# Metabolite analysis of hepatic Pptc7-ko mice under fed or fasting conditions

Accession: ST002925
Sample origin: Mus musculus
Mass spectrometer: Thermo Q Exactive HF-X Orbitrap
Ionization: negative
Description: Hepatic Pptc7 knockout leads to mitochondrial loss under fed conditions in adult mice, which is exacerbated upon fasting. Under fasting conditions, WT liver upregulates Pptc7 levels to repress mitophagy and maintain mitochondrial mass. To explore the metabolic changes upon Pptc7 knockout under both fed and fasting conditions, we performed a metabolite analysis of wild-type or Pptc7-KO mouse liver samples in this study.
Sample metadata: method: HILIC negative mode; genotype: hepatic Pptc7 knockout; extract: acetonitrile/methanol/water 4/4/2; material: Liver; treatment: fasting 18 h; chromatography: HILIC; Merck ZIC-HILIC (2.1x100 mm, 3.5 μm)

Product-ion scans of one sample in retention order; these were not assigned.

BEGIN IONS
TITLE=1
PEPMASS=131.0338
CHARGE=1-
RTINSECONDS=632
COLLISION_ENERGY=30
131.034 414
111.014 94
87.044 999
85.065 339
68.040 97
END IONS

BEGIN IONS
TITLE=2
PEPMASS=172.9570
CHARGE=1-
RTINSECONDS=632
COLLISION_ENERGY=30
172.957 136
154.947 999
END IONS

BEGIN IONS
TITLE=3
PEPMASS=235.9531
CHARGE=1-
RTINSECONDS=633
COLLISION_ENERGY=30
61.987 999
END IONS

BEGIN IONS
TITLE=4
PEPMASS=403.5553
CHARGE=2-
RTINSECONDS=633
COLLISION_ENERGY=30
461.055 66
408.012 61
399.100 47
381.089 64
357.089 55
346.056 56
339.078 49
315.023 77
272.957 62
211.001 72
158.925 62
134.046 413
96.969 55
78.958 999
END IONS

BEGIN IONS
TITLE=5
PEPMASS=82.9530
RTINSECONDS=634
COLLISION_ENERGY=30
82.953 999
66.958 39
END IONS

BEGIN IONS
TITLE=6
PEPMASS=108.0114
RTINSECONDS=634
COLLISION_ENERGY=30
108.011 101
64.969 135
63.961 999
END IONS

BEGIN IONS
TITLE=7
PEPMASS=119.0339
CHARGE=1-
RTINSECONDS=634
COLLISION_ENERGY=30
79.956 999
78.907 855
64.582 784
58.010 893
51.174 839
END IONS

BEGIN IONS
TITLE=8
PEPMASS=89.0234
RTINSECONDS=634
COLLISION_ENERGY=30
89.023 999
87.008 19
83.038 6
81.007 5
71.013 17
70.013 6
53.982 5
END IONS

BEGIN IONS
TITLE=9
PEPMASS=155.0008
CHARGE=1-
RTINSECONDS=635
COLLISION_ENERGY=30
59.013 999
END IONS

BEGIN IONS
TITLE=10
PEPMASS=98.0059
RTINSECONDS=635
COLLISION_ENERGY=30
98.006 999
70.995 7
66.034 9
64.018 13
57.975 105
END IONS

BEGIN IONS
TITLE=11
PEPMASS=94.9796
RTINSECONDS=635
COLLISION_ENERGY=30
94.980 354
76.969 999
END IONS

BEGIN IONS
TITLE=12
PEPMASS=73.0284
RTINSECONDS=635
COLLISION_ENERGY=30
73.070 5
73.028 999
72.992 20
72.988 12
END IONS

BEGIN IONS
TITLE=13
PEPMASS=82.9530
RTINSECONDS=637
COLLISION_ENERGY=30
82.953 999
66.958 36
END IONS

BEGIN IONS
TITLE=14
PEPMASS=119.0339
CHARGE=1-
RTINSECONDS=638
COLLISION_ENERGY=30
94.029 623
93.033 323
79.956 999
79.016 269
68.943 258
END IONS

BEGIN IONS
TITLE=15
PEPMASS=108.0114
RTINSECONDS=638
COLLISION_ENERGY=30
108.011 96
64.969 129
63.961 999
END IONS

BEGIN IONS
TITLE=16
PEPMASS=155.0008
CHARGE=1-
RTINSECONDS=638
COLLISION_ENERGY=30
59.013 999
END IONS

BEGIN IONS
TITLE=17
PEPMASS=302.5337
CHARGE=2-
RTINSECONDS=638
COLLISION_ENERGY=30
563.068 100
494.047 50
380.015 85
362.005 90
341.978 92
282.038 427
280.022 41
272.957 177
262.012 48
176.935 92
158.925 220
111.019 999
96.969 194
78.958 239
END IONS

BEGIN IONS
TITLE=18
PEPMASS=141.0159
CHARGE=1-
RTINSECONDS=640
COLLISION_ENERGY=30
59.013 999
END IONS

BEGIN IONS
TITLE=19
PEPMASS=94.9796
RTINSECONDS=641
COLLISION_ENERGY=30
94.980 447
76.969 999
END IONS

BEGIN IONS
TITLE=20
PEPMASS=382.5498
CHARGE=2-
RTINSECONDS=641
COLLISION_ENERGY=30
419.044 126
408.011 59
357.089 157
346.055 62
339.078 153
315.023 61
272.957 70
211.001 81
174.979 41
158.924 77
134.046 470
96.969 72
78.958 999
END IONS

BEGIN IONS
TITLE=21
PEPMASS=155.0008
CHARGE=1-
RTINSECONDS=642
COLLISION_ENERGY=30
59.013 999
END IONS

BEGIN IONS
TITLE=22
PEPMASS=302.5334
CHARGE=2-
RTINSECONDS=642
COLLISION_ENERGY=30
563.070 74
494.045 63
380.015 106
362.005 102
359.990 50
341.978 97
282.038 399
280.022 48
272.957 141
262.012 63
243.029 55
176.935 75
158.924 214
111.019 999
96.969 203
78.958 306
END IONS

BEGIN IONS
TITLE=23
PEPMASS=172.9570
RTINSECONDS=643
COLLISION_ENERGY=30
172.957 143
154.947 999
END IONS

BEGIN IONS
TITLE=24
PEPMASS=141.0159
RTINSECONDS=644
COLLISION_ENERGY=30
59.013 999
END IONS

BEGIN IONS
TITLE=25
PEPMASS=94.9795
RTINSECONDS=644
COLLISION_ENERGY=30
94.980 399
76.969 999
END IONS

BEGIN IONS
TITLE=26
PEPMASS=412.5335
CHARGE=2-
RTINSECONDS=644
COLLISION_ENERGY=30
467.978 100
381.035 98
339.078 73
273.469 91
134.046 560
96.969 65
78.958 999
END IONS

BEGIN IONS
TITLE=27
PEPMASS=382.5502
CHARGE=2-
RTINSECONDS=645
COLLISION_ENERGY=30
419.045 132
408.011 61
357.089 155
346.056 65
339.078 156
315.023 57
272.957 67
211.001 86
174.979 43
158.924 77
134.046 476
96.969 74
78.958 999
END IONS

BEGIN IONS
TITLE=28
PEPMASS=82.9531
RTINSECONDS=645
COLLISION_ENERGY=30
82.953 999
66.958 36
END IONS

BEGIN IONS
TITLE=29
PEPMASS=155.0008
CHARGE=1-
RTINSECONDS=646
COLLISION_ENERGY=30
59.013 999
END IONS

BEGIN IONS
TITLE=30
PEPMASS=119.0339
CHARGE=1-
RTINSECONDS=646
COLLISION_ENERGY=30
92.161 789
88.527 828
62.735 999
57.468 715
END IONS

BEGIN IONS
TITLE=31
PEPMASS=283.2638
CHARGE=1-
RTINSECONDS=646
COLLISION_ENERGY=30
283.264 999
282.955 8
END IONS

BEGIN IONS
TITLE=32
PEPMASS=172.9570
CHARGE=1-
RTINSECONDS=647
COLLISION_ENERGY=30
172.957 131
154.946 999
END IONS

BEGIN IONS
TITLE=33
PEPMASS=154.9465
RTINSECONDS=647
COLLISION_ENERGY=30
154.947 218
59.013 999
END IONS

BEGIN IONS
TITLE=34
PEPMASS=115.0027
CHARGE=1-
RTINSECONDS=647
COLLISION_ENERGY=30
115.003 151
71.013 999
END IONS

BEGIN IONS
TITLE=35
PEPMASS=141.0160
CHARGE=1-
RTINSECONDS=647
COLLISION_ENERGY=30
59.013 999
END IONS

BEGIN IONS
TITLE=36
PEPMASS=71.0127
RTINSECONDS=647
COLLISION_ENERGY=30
71.013 999
53.002 10
END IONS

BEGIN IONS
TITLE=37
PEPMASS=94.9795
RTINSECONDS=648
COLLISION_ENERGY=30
94.980 326
76.969 999
END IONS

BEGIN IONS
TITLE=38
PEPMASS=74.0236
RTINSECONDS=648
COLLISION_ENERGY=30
74.024 999
74.003 8
73.982 6
END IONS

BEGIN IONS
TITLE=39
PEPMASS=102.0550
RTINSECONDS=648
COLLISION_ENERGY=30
102.055 999
84.044 7
59.013 13
END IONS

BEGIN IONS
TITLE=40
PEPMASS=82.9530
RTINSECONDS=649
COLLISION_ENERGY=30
82.953 999
66.958 36
END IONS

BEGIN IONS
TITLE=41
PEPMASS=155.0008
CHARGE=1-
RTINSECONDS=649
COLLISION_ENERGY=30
59.013 999
END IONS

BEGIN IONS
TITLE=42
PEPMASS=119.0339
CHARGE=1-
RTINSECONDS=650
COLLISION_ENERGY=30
115.083 490
94.029 999
83.628 386
79.956 625
55.133 456
END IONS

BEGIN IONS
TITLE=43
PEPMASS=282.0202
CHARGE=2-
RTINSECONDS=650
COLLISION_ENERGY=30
522.041 88
320.978 157
280.022 200
272.957 49
259.023 68
241.011 949
211.001 44
158.924 54
150.979 56
111.019 999
96.969 374
78.958 347
END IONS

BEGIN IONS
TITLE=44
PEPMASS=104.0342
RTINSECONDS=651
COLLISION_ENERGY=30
104.034 684
74.024 999
72.008 739
END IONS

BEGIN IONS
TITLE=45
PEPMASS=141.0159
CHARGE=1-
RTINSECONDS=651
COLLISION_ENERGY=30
59.013 999
END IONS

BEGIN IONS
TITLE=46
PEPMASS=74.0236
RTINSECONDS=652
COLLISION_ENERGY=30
74.066 6
74.024 999
73.983 11
END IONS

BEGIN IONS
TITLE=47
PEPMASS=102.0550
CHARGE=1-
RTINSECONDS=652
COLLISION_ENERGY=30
102.055 999
84.044 8
END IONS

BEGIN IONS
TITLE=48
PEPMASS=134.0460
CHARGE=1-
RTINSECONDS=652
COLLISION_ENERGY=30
134.046 519
117.007 74
116.006 999
107.035 44
90.027 40
72.016 246
71.013 111
END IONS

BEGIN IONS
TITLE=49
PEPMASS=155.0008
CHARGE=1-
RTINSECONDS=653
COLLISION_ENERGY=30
59.013 999
END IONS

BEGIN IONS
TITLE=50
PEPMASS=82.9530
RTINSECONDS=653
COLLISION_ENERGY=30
82.953 999
66.958 40
END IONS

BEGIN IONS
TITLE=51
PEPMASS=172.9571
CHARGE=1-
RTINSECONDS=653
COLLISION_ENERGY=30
172.957 136
154.946 999
END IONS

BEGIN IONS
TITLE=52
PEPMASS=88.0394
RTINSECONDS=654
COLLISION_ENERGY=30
88.039 999
71.013 6
59.013 7
END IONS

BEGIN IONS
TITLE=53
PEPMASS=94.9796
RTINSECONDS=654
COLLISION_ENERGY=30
94.980 348
76.969 999
END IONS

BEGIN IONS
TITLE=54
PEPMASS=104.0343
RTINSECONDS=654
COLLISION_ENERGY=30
104.034 564
74.024 999
72.008 541
END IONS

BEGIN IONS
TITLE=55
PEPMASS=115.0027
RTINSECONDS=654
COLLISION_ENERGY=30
115.003 173
97.028 52
71.049 378
71.013 999
END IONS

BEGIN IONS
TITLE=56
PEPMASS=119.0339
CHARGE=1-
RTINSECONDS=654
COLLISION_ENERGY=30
101.957 629
94.967 546
94.029 718
86.920 532
83.992 529
79.956 999
61.887 566
54.035 503
END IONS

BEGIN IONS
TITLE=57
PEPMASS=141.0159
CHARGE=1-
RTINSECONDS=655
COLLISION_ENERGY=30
59.013 999
END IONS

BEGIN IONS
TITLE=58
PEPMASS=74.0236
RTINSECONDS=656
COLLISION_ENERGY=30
74.066 6
74.024 999
73.982 11
END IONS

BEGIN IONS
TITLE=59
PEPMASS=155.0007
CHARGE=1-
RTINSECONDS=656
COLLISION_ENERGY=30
59.013 999
END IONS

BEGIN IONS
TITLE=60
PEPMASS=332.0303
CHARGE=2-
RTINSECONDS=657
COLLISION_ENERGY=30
468.033 52
426.022 175
408.011 119
346.055 455
328.045 91
272.957 88
256.049 42
230.946 110
220.028 193
202.017 90
200.935 54
198.482 106
166.017 999
158.925 196
136.006 89
134.046 124
124.006 579
96.969 136
80.964 228
79.956 90
78.958 507
END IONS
